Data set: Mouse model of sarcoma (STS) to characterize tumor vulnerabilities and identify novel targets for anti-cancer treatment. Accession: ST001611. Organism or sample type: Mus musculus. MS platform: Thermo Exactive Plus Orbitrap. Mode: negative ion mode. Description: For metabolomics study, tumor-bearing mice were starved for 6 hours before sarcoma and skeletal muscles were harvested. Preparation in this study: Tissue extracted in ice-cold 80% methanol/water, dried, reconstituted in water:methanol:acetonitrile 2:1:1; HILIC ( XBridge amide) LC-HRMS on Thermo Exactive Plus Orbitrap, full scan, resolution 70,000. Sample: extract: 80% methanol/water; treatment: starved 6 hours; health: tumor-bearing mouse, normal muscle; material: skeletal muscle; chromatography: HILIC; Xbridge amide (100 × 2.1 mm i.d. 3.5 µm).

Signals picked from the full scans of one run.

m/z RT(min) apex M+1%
107.987 3.81 1.9e4 -
304.034 3.81 1.7e4 -
614.407 3.81 1.7e4 -
244.130 3.81 1.5e4 -
173.046 3.81 1.5e4 -
111.508 3.81 9.3e3 -
189.077 3.81 8.8e3 -
112.999 3.81 8.4e3 -
226.992 3.81 7.9e3 -
839.570 3.83 1.1e5 -
788.551 3.83 7.8e4 46
217.119 3.83 7.8e4 -
96.960 3.83 7.5e4 -
240.000 3.83 5.1e4 -
91.040 3.83 5.1e4 -
139.001 3.83 4.9e4 -
284.089 3.83 4.5e4 -
179.056 3.83 3.8e4 -
877.594 3.83 2.3e4 50
819.591 3.83 2.2e4 59
131.046 3.83 2.2e4 -
342.568 3.83 2.0e4 -
207.015 3.83 1.9e4 -
233.047 3.83 1.8e4 -
137.024 3.83 1.5e4 -
133.014 3.83 1.2e4 -
248.973 3.83 1.1e4 -
162.049 3.83 1.1e4 -
94.030 3.83 1.0e4 -
307.067 3.83 1.0e4 -
185.082 3.83 9.4e3 -
112.052 3.85 2.9e5 -
119.017 3.85 2.0e5 -
87.045 3.85 1.3e5 -
241.012 3.85 4.3e4 -
770.518 3.85 3.5e4 -
78.959 3.85 3.4e4 -
777.581 3.85 2.8e4 38
151.061 3.85 2.6e4 -
84.623 3.85 1.9e4 -
141.092 3.85 1.7e4 -
736.495 3.85 1.5e4 -
88.988 3.85 1.3e4 -
300.182 3.85 1.0e4 -
132.996 3.85 9.6e3 -
311.169 3.85 8.9e3 -
872.572 3.85 8.6e3 -
78.967 3.85 8.4e3 -
189.058 3.88 9.0e4 9
235.063 3.88 3.2e4 -
205.052 3.88 2.4e4 -
876.583 3.88 1.8e4 -
289.020 3.88 1.4e4 -
840.543 3.88 1.4e4 -
125.001 3.88 9.9e3 -
205.065 3.88 9.6e3 -
687.542 3.90 3.1e4 -
764.567 3.90 2.3e4 -
188.061 3.90 2.2e4 -
96.977 3.90 1.8e4 -
135.066 3.90 1.8e4 -
126.056 3.90 1.1e4 -
235.076 3.90 1.0e4 -
97.030 3.90 7.8e3 -
135.026 3.92 4.6e4 -
135.027 3.92 3.9e4 -
338.110 3.92 2.3e4 -
157.013 3.92 2.0e4 -
771.521 3.92 1.9e4 32
790.526 3.92 1.1e4 -
616.474 3.92 9.4e3 -
195.087 3.94 2.8e4 -
204.034 3.94 1.2e4 -
298.106 3.94 1.0e4 -
117.929 3.94 9.9e3 -
125.900 3.94 9.3e3 -
77.970 3.94 7.9e3 -
712.496 3.94 7.8e3 -
92.025 3.96 1.4e5 5
155.002 3.96 8.4e4 -
136.028 3.96 7.1e4 -
763.564 3.96 3.9e4 -
791.596 3.96 1.8e4 55
688.545 3.96 1.8e4 -
238.050 3.96 1.6e4 -
816.538 3.96 1.5e4 71
88.997 3.96 1.1e4 -
737.540 3.96 1.1e4 -
84.735 3.96 1.0e4 -
135.945 3.96 1.0e4 -
255.012 3.96 8.5e3 -
125.929 3.99 3.6e4 -
203.989 3.99 1.6e4 -
837.604 3.99 1.4e4 -
875.580 3.99 1.2e4 -
359.074 3.99 8.5e3 -
113.055 4.01 1.2e5 -
112.047 4.01 1.9e4 -
217.034 4.01 8.5e3 -
175.018 4.03 1.6e4 -
467.328 4.03 1.3e4 -
168.034 4.03 1.1e4 -
89.052 4.03 1.1e4 -
166.975 4.03 8.3e3 -
112.045 4.03 7.9e3 -
814.564 4.05 2.2e5 48
333.094 4.05 7.0e4 15
110.025 4.05 6.1e4 -
145.051 4.05 5.7e4 10
281.036 4.05 3.0e4 -
152.035 4.05 2.9e4 -
177.040 4.05 2.7e4 -
196.029 4.05 2.7e4 -
135.066 4.05 2.1e4 -
243.049 4.05 1.8e4 -
243.052 4.05 1.7e4 -
826.564 4.05 1.5e4 -
512.336 4.05 1.0e4 -
325.066 4.05 8.1e3 -
164.035 4.05 7.9e3 -
244.066 4.07 2.1e5 -
112.048 4.07 3.2e4 -
135.038 4.07 2.5e4 -
115.021 4.07 1.9e4 -
112.024 4.07 1.8e4 -
140.035 4.07 1.6e4 -
133.031 4.07 1.4e4 -
280.042 4.07 1.2e4 -
200.056 4.10 6.8e4 -
243.057 4.10 3.0e4 -
154.947 4.10 9.1e3 -
111.020 4.14 3.1e5 -
358.297 4.14 4.8e4 20
202.072 4.14 3.4e4 -
187.109 4.14 2.1e4 -
96.067 4.14 2.0e4 -
112.041 4.14 1.4e4 -
122.025 4.14 1.3e4 -
119.017 4.16 2.2e5 5
76.970 4.16 9.5e4 -
279.039 4.16 9.4e4 -
303.084 4.16 7.6e4 15
245.067 4.16 2.8e4 -
95.980 4.16 2.3e4 -
787.601 4.16 2.2e4 43
207.087 4.16 2.1e4 -
96.179 4.16 1.4e4 -
298.275 4.16 1.2e4 -
96.009 4.16 1.2e4 -
306.058 4.16 1.1e4 -
827.567 4.16 8.3e3 -
110.036 4.18 2.6e4 -
894.590 4.18 1.1e4 -
842.556 4.18 1.0e4 66
82.030 4.18 9.8e3 -
89.015 4.18 8.6e3 -
141.067 4.18 7.8e3 -
356.122 4.20 9.0e3 -
113.049 4.23 6.5e4 -
112.056 4.23 4.5e4 14
267.109 4.23 3.1e4 -
866.556 4.23 3.0e4 -
151.019 4.23 1.8e4 -
137.047 4.23 8.2e3 -
113.055 4.25 2.4e5 -
326.111 4.25 2.1e5 13
157.037 4.25 1.2e5 -
266.090 4.25 1.1e5 -
135.051 4.25 3.5e4 -
187.134 4.25 2.6e4 -
162.042 4.25 2.0e4 -
256.094 4.25 1.4e4 -
153.992 4.25 1.3e4 -
135.971 4.25 8.3e3 -
112.048 4.27 4.0e4 -
302.066 4.27 1.2e4 -
390.250 4.27 9.2e3 -
867.561 4.29 2.9e4 -
120.017 4.29 1.3e4 -
720.501 4.29 8.1e3 -
251.079 4.34 5.5e4 13
105.019 4.36 9.7e4 -
165.041 4.36 8.9e4 6
96.067 4.36 6.3e4 -
152.023 4.36 6.2e4 -
239.060 4.36 3.7e4 -
108.020 4.36 3.5e4 -
151.021 4.36 3.1e4 -
223.028 4.36 2.2e4 -
802.565 4.36 1.5e4 -
852.580 4.36 1.3e4 53
175.018 4.36 9.7e3 -
199.077 4.36 7.8e3 -
155.002 4.38 9.1e4 -
164.058 4.38 4.9e4 -
185.155 4.38 3.5e4 -
141.980 4.38 1.6e4 -
790.535 4.38 1.5e4 -
174.041 4.38 1.4e4 -
100.004 4.38 1.3e4 -
